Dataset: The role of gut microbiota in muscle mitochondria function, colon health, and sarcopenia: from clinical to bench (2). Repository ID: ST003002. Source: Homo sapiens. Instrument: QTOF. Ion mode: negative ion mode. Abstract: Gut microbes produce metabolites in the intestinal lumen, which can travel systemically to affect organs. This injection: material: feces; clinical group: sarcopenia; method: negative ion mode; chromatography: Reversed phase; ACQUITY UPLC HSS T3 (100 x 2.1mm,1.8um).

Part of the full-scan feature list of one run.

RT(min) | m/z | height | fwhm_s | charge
2.83 | 316.186 | 4.0e2 | 3 | -
2.83 | 119.037 | 2.9e2 | 2 | -
2.84 | 245.895 | 4.4e2 | 63 | -
2.84 | 130.943 | 3.7e2 | 35 | -
2.85 | 138.056 | 1.1e3 | 3 | -
2.85 | 254.176 | 7.0e2 | 4 | -
2.85 | 123.045 | 5.8e2 | 3 | -
2.86 | 201.025 | 2.8e2 | 7 | -
2.86 | 257.931 | 2.3e2 | 3 | -
2.87 | 300.193 | 3.1e2 | 2 | -
2.88 | 97.960 | 3.3e2 | 11 | -
2.88 | 286.176 | 3.1e2 | 3 | -
2.90 | 473.224 | 7.7e2 | 5 | -
2.90 | 528.266 | 3.6e2 | 3 | -
2.90 | 198.907 | 3.1e2 | 4 | -
2.91 | 119.037 | 2.5e2 | 6 | -
2.92 | 194.956 | 2.7e2 | 6 | -
2.92 | 955.968 | 2.7e2 | 12 | -
2.93 | 215.083 | 4.5e2 | 2 | -
2.94 | 261.124 | 1.0e3 | 5 | -
2.95 | 366.887 | 9.8e2 | 3 | -
2.95 | 363.144 | 7.3e2 | 3 | -
2.95 | 147.033 | 5.8e2 | 3 | -
2.95 | 281.248 | 3.2e2 | 8 | -
2.95 | 368.884 | 9.0e2 | 3 | -
2.95 | 411.082 | 4.6e2 | 2 | -
2.95 | 188.036 | 4.3e2 | 2 | -
2.95 | 214.880 | 3.2e2 | 10 | -
2.95 | 134.061 | 3.0e2 | 2 | -
2.96 | 187.861 | 6.2e2 | 150 | -
2.96 | 363.941 | 3.1e2 | 2 | -
2.96 | 983.991 | 2.7e2 | 5 | -
2.97 | 119.018 | 4.4e2 | 2 | -
2.97 | 279.860 | 3.7e2 | 4 | -
2.97 | 281.858 | 2.9e2 | 2 | -
2.98 | 261.088 | 8.3e2 | 8 | -
2.98 | 201.077 | 3.7e2 | 2 | -
2.98 | 254.948 | 3.3e2 | 8 | -
3.00 | 399.187 | 8.4e2 | 2 | -
3.00 | 393.893 | 3.3e2 | 11 | -
3.01 | 585.287 | 7.5e2 | 3 | -
3.01 | 172.992 | 6.0e2 | 4 | -
3.02 | 93.035 | 5.4e2 | 5 | -
3.02 | 307.086 | 4.9e2 | 3 | -
3.02 | 82.071 | 4.5e2 | 3 | -
3.03 | 241.040 | 8.9e2 | 3 | -
3.03 | 137.025 | 5.1e2 | 5 | -
3.03 | 245.895 | 4.9e2 | 64 | -
3.03 | 327.955 | 4.0e2 | 2 | -
3.04 | 265.085 | 8.4e2 | 3 | -
3.04 | 347.917 | 7.8e2 | 3 | -
3.04 | 389.153 | 4.4e2 | 2 | -
3.04 | 403.935 | 4.3e2 | 2 | -
3.04 | 243.037 | 4.2e2 | 2 | -
3.04 | 203.094 | 4.2e2 | 2 | -
3.04 | 325.957 | 4.0e2 | 2 | -
3.04 | 347.020 | 3.6e2 | 2 | -
3.05 | 341.071 | 3.4e2 | 2 | -
3.05 | 486.256 | 6.8e2 | 3 | -
3.07 | 363.119 | 7.6e2 | 2 | -
3.07 | 564.264 | 5.8e2 | 2 | -
3.07 | 217.850 | 3.5e2 | 3 | -
3.07 | 243.124 | 3.5e2 | 7 | -
3.08 | 245.034 | 8.5e2 | 3 | -
3.08 | 169.049 | 6.2e2 | 2 | -
3.08 | 247.887 | 4.2e2 | 2 | -
3.08 | 259.119 | 3.1e2 | 2 | -
3.09 | 185.082 | 3.6e2 | 3 | -
3.10 | 289.071 | 7.1e2 | 3 | -
3.10 | 297.134 | 8.5e2 | 3 | -
3.10 | 309.108 | 5.8e2 | 2 | -
3.10 | 277.155 | 5.3e2 | 3 | -
3.10 | 399.038 | 3.5e2 | 2 | -
3.11 | 311.881 | 7.3e2 | 3 | -
3.11 | 313.878 | 7.2e2 | 2 | -
3.11 | 139.041 | 5.1e2 | 2 | -
3.11 | 175.098 | 4.9e2 | 3 | -
3.12 | 107.051 | 6.1e2 | 2 | -
3.12 | 109.030 | 4.3e2 | 3 | -
3.12 | 376.151 | 3.7e2 | 4 | -
3.12 | 529.154 | 3.3e2 | 6 | -
3.13 | 119.037 | 3.3e2 | 11 | -
3.14 | 186.883 | 3.4e2 | 7 | -
3.15 | 111.082 | 1.0e3 | 3 | -
3.16 | 700.314 | 8.1e2 | 4 | -
3.16 | 375.130 | 7.6e2 | 2 | -
3.16 | 411.107 | 5.7e2 | 2 | -
3.16 | 172.098 | 5.4e2 | 4 | -
3.16 | 129.056 | 4.5e2 | 13 | -
3.16 | 201.025 | 3.5e2 | 7 | -
3.16 | 254.948 | 3.2e2 | 12 | -
3.16 | 514.891 | 2.6e2 | 13 | -
3.17 | 438.126 | 5.3e2 | 3 | -
3.17 | 241.065 | 4.0e2 | 2 | -
3.17 | 564.265 | 3.8e2 | 2 | -
3.17 | 393.893 | 3.1e2 | 13 | -
3.18 | 184.884 | 5.7e2 | 123 | -
3.18 | 130.943 | 2.8e2 | 3 | -
3.20 | 220.061 | 1.0e3 | 3 | -
3.20 | 596.303 | 9.8e2 | 3 | -
3.20 | 181.839 | 4.0e2 | 18 | -
3.20 | 277.155 | 3.9e2 | 3 | -
3.20 | 291.989 | 3.7e2 | 22 | -
3.22 | 203.886 | 6.0e2 | 150 | -
3.22 | 499.253 | 4.4e2 | 2 | -
3.24 | 363.941 | 2.5e2 | 5 | -
3.25 | 321.147 | 9.9e2 | 2 | -
3.25 | 446.010 | 3.6e2 | 2 | -
3.25 | 333.134 | 7.4e2 | 3 | -
3.25 | 514.894 | 2.7e2 | 2 | -
3.26 | 327.052 | 5.3e2 | 4 | -
3.26 | 158.847 | 4.7e2 | 141 | -
3.26 | 167.908 | 3.0e2 | 6 | -
3.27 | 357.214 | 5.1e2 | 3 | -
3.27 | 97.961 | 2.8e2 | 3 | -
3.28 | 203.093 | 6.3e2 | 3 | -
3.28 | 482.224 | 3.3e2 | 3 | -
3.28 | 217.851 | 3.0e2 | 12 | -
3.29 | 173.013 | 2.5e2 | 7 | -
3.30 | 215.092 | 4.5e2 | 7 | -
3.30 | 256.822 | 3.0e2 | 5 | -
3.30 | 217.108 | 1.1e3 | 3 | -
3.31 | 143.991 | 2.7e2 | 3 | -
3.32 | 430.044 | 5.9e2 | 5 | -
3.32 | 383.044 | 4.9e2 | 2 | -
3.32 | 269.951 | 3.1e2 | 6 | -
3.34 | 159.066 | 6.4e2 | 3 | -
3.35 | 391.137 | 5.0e2 | 2 | -
3.35 | 371.892 | 4.7e2 | 2 | -
3.35 | 208.998 | 3.6e2 | 3 | -
3.35 | 378.166 | 3.3e2 | 2 | -
3.35 | 165.020 | 3.2e2 | 4 | -
3.36 | 93.035 | 1.1e3 | 3 | -
3.36 | 277.155 | 1.1e3 | 4 | -
3.36 | 315.876 | 1.0e3 | 3 | -
3.36 | 106.043 | 9.7e2 | 3 | -
3.36 | 335.925 | 8.0e2 | 3 | -
3.36 | 233.043 | 6.2e2 | 2 | -
3.36 | 337.922 | 5.9e2 | 3 | -
3.36 | 270.989 | 5.5e2 | 3 | -
3.36 | 253.108 | 5.4e2 | 5 | -
3.36 | 357.214 | 4.5e2 | 2 | -
3.36 | 111.046 | 3.6e2 | 3 | -
3.37 | 345.108 | 5.4e2 | 2 | -
3.39 | 517.284 | 5.3e2 | 2 | -
3.39 | 203.129 | 3.3e2 | 3 | -
3.39 | 221.046 | 3.3e2 | 2 | -
3.39 | 983.989 | 3.0e2 | 6 | -
3.40 | 88.041 | 5.0e2 | 3 | -
3.40 | 432.979 | 1.0e3 | 3 | -
3.40 | 585.323 | 8.7e2 | 3 | -
3.40 | 430.983 | 8.1e2 | 3 | -
3.40 | 362.145 | 6.4e2 | 3 | -
3.40 | 434.976 | 4.9e2 | 2 | -
3.40 | 461.995 | 4.9e2 | 3 | -
3.40 | 115.040 | 4.7e2 | 4 | -
3.40 | 397.003 | 3.4e2 | 2 | -
3.41 | 239.059 | 4.0e2 | 2 | -
3.41 | 194.956 | 3.3e2 | 36 | -
3.42 | 372.213 | 1.1e3 | 4 | -
3.42 | 512.307 | 8.2e2 | 3 | -
3.42 | 201.025 | 3.2e2 | 6 | -
3.43 | 85.066 | 7.9e2 | 3 | -
3.43 | 309.123 | 7.0e2 | 3 | -
3.43 | 181.839 | 3.8e2 | 39 | -
3.43 | 210.900 | 3.1e2 | 2 | -
3.45 | 207.077 | 7.0e2 | 2 | -
3.45 | 849.361 | 5.5e2 | 3 | -
3.45 | 230.140 | 5.3e2 | 2 | -
3.45 | 254.949 | 3.9e2 | 36 | -
3.46 | 217.855 | 4.2e2 | 4 | -
3.46 | 143.991 | 2.5e2 | 2 | -
3.48 | 247.118 | 1.1e3 | 4 | -
3.48 | 182.082 | 7.6e2 | 4 | -
3.49 | 89.007 | 4.2e2 | 16 | -
3.49 | 640.365 | 3.5e2 | 2 | -
3.49 | 185.875 | 3.3e2 | 9 | -
3.49 | 514.891 | 2.5e2 | 4 | -
3.50 | 172.098 | 8.2e2 | 2 | -
3.50 | 127.077 | 4.8e2 | 7 | -
3.50 | 119.037 | 4.4e2 | 38 | -
3.50 | 258.819 | 2.8e2 | 7 | -
3.51 | 232.059 | 8.6e2 | 7 | -
3.51 | 544.242 | 5.7e2 | 3 | -
3.51 | 561.311 | 5.1e2 | 2 | -
3.51 | 217.851 | 3.7e2 | 7 | -
3.51 | 983.990 | 3.1e2 | 4 | -
3.52 | 281.248 | 3.9e2 | 13 | -
3.52 | 225.112 | 3.9e2 | 4 | -
3.53 | 131.038 | 8.8e2 | 3 | -
3.53 | 350.892 | 4.2e2 | 2 | -
3.53 | 116.051 | 3.6e2 | 2 | -
3.53 | 129.056 | 3.3e2 | 8 | -
3.54 | 201.113 | 9.0e2 | 29 | -
3.54 | 358.197 | 8.7e2 | 6 | -
3.54 | 171.066 | 4.1e2 | 4 | -
3.54 | 256.822 | 3.5e2 | 19 | -
3.54 | 1036.992 | 2.7e2 | 7 | -
3.54 | 181.938 | 2.9e2 | 3 | -
3.54 | 363.944 | 2.9e2 | 3 | -
